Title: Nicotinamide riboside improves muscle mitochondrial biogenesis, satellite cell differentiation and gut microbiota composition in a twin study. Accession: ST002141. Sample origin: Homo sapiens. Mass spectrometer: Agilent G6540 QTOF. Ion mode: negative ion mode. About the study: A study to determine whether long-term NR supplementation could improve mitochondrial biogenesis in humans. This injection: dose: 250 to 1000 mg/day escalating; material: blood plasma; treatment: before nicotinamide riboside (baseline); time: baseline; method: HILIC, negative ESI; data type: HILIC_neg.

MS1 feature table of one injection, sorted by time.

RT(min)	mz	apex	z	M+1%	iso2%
0.44	781.003	1.2e3	-	-	-
0.44	825.007	1.1e3	-	-	-
0.44	899.006	9.8e2	-	-	-
0.44	865.009	9.7e2	-	-	-
0.44	897.007	9.5e2	-	-	-
0.44	877.011	9.4e2	-	-	-
0.44	1015.011	8.5e2	-	-	-
0.45	332.999	1.3e3	-	-	-
0.45	624.999	1.3e3	-	-	-
0.45	769.005	1.3e3	-	-	-
0.45	805.003	1.3e3	-	-	-
0.45	646.998	1.2e3	-	-	-
0.45	721.011	1.2e3	-	-	-
0.45	342.993	1.2e3	-	-	-
0.45	777.004	1.1e3	-	-	-
0.45	803.007	1.1e3	-	-	-
0.45	242.989	1.1e3	-	-	-
0.45	859.008	1.1e3	-	-	-
0.45	821.004	1.0e3	-	-	-
0.45	977.014	9.2e2	-	-	-
0.45	973.007	9.1e2	-	-	-
0.45	209.004	8.8e2	-	-	-
0.45	943.009	8.6e2	-	-	-
0.45	945.003	8.5e2	-	-	-
0.46	757.004	1.3e3	-	-	-
0.46	819.006	1.3e3	-	-	-
0.46	621.002	1.2e3	-	-	-
0.46	378.996	1.2e3	-	-	-
0.46	725.007	1.2e3	-	-	-
0.46	799.005	1.2e3	-	-	-
0.46	785.008	1.2e3	-	-	-
0.46	789.010	1.2e3	-	-	-
0.46	252.989	1.1e3	-	-	-
0.46	753.008	1.1e3	-	-	-
0.46	168.990	1.0e3	-	-	-
0.46	891.007	1.0e3	-	-	-
0.46	224.997	9.9e2	-	-	-
0.46	957.012	9.6e2	-	-	-
0.46	921.011	9.5e2	-	-	-
0.46	236.994	9.4e2	-	-	-
0.46	997.011	9.0e2	-	-	-
0.46	951.002	8.7e2	-	-	-
0.46	985.012	8.7e2	-	-	-
0.47	713.003	1.3e3	-	-	-
0.47	460.997	1.3e3	-	-	-
0.47	963.014	1.2e3	-	-	-
0.47	749.003	1.2e3	-	-	-
0.47	844.997	1.1e3	-	-	-
0.47	849.008	1.1e3	-	-	-
0.47	901.012	1.1e3	-	-	-
0.47	885.006	1.1e3	-	-	-
0.47	797.002	1.1e3	-	-	-
0.47	266.995	1.0e3	-	-	-
0.47	813.007	1.0e3	-	-	-
0.47	835.007	9.8e2	-	-	-
0.47	975.014	9.8e2	-	-	-
0.47	923.015	9.7e2	-	-	-
0.47	905.011	9.6e2	-	-	-
0.47	981.008	9.3e2	-	-	-
0.47	1003.011	9.2e2	-	-	-
0.47	1023.005	8.2e2	-	-	-
0.48	743.007	1.3e3	-	-	-
0.48	330.992	1.3e3	-	-	-
0.48	753.004	1.3e3	-	-	-
0.48	775.004	1.3e3	-	-	-
0.48	689.002	1.2e3	-	-	-
0.48	348.995	1.2e3	-	-	-
0.48	690.999	1.2e3	-	-	-
0.48	280.991	1.2e3	-	-	-
0.48	442.995	1.2e3	-	-	-
0.48	783.007	1.2e3	-	-	-
0.48	841.006	1.1e3	-	-	-
0.48	310.994	1.0e3	-	-	-
0.48	935.004	1.0e3	-	-	-
0.48	919.008	9.7e2	-	-	-
0.48	929.012	9.7e2	-	-	-
0.48	861.004	9.7e2	-	-	-
0.48	851.007	9.4e2	-	-	-
0.48	895.005	9.3e2	-	-	-
0.48	190.995	8.7e2	-	-	-
0.48	930.999	8.6e2	-	-	-
0.49	704.999	1.3e3	-	-	-
0.49	937.010	1.0e3	-	-	-
0.50	246.999	1.2e3	-	-	-
0.50	807.006	1.1e3	-	-	-
0.50	879.009	1.1e3	-	-	-
0.50	869.009	9.9e2	-	-	-
0.50	927.008	9.0e2	-	-	-
0.50	947.008	8.4e2	-	-	-
0.51	410.994	1.3e3	-	-	-
0.51	873.005	1.1e3	-	-	-
0.51	933.009	8.4e2	-	-	-
0.51	899.008	8.3e2	-	-	-
0.52	250.995	1.1e3	-	-	-
0.52	843.014	1.1e3	-	-	-
0.53	607.001	1.2e3	-	-	-
0.53	576.995	1.2e3	-	-	-
0.53	759.001	8.2e2	-	-	-
0.54	721.003	1.2e3	-	-	-
0.54	855.009	1.1e3	-	-	-
0.54	959.012	8.9e2	-	-	-
0.55	542.995	1.1e3	-	-	-
0.55	885.023	1.1e3	-	-	-
0.55	361.001	1.0e3	-	-	-
0.55	907.006	1.0e3	-	-	-
0.55	893.008	9.8e2	-	-	-
0.55	875.008	8.8e2	-	-	-
0.55	965.023	8.7e2	-	-	-
0.56	811.005	1.2e3	-	-	-
0.57	629.006	1.1e3	-	-	-
0.58	978.988	1.2e3	-	-	-
0.60	372.992	9.6e2	-	-	-
0.60	953.010	8.8e2	-	-	-
0.60	190.994	8.7e2	-	-	-
0.61	731.004	1.0e3	-	-	-
0.61	283.001	9.3e2	-	-	-
0.61	878.999	8.2e2	-	-	-
0.62	865.008	8.2e2	-	-	-
0.63	905.007	8.5e2	-	-	-
0.63	815.012	8.3e2	-	-	-
0.64	609.004	1.2e3	-	-	-
0.64	278.990	9.7e2	-	-	-
0.64	881.006	8.8e2	-	-	-
0.65	476.994	1.2e3	-	-	-
0.65	719.006	1.2e3	-	-	-
0.65	847.015	9.2e2	-	-	-
0.65	113.989	8.4e2	-	-	-
0.66	503.000	1.3e3	-	-	-
0.66	322.998	1.3e3	-	-	-
0.66	304.994	1.2e3	-	-	-
0.66	256.990	1.2e3	-	-	-
0.66	474.997	1.1e3	-	-	-
0.66	298.997	1.1e3	-	-	-
0.66	236.987	1.0e3	-	-	-
0.66	725.003	1.0e3	-	-	-
0.66	867.012	8.5e2	-	-	-
0.66	841.016	8.5e2	-	-	-
0.66	1047.011	8.2e2	-	-	-
0.67	320.999	1.3e3	-	-	-
0.67	583.000	1.3e3	-	-	-
0.67	360.993	1.3e3	-	-	-
0.67	611.004	1.2e3	-	-	-
0.67	569.002	1.2e3	-	-	-
0.67	280.986	1.2e3	-	-	-
0.67	284.998	1.1e3	-	-	-
0.67	209.004	1.0e3	-	-	-
0.67	787.012	9.2e2	-	-	-
0.68	497.001	1.2e3	-	-	-
0.68	591.005	1.1e3	-	-	-
0.68	628.998	1.1e3	-	-	-
0.68	224.996	1.1e3	-	-	-
0.68	803.011	9.4e2	-	-	-
0.68	773.005	9.2e2	-	-	-
0.68	328.998	8.4e2	-	-	-
0.69	657.010	1.1e3	-	-	-
0.69	671.003	1.1e3	-	-	-
0.69	651.010	1.0e3	-	-	-
0.69	238.996	9.0e2	-	-	-
0.69	837.017	8.5e2	-	-	-
0.69	208.984	8.4e2	-	-	-
0.70	334.995	1.3e3	-	-	-
0.70	803.004	1.2e3	-	-	-
0.70	410.997	9.9e2	-	-	-
0.70	256.986	9.7e2	-	-	-
0.70	621.000	9.7e2	-	-	-
0.70	843.011	9.6e2	-	-	-
0.70	763.000	9.3e2	-	-	-
0.70	879.007	9.2e2	-	-	-
0.70	894.990	8.5e2	-	-	-
0.70	791.007	8.5e2	-	-	-
0.71	669.003	1.1e3	-	-	-
0.71	625.001	1.1e3	-	-	-
0.71	737.004	9.6e2	-	-	-
0.71	757.010	9.4e2	-	-	-
0.72	766.536	1.2e3	-	-	-
0.72	178.881	1.0e3	-	-	-
0.72	821.021	8.2e2	-	-	-
0.73	870.548	1.0e3	1	63	-
0.74	526.995	1.2e3	-	-	-
0.74	316.990	1.2e3	-	-	-
0.74	643.005	1.1e3	-	-	-
0.74	651.002	1.1e3	-	-	-
0.74	547.005	1.1e3	-	-	-
0.74	398.996	1.0e3	-	-	-
0.74	657.002	9.8e2	-	-	-
0.74	887.005	8.4e2	-	-	-
0.75	415.001	1.1e3	-	-	-
0.75	544.992	1.0e3	-	-	-
0.75	254.989	8.6e2	-	-	-
0.76	292.992	1.1e3	-	-	-
0.76	352.996	1.0e3	-	-	-
0.76	364.990	1.0e3	-	-	-
0.76	759.004	9.5e2	-	-	-
0.76	792.532	8.5e2	-	-	-
0.77	426.988	1.3e3	-	-	-
0.77	629.000	1.2e3	-	-	-
0.77	582.993	1.1e3	-	-	-
0.77	722.994	1.0e3	-	-	-
0.77	821.007	9.3e2	-	-	-
0.77	941.010	8.6e2	-	-	-
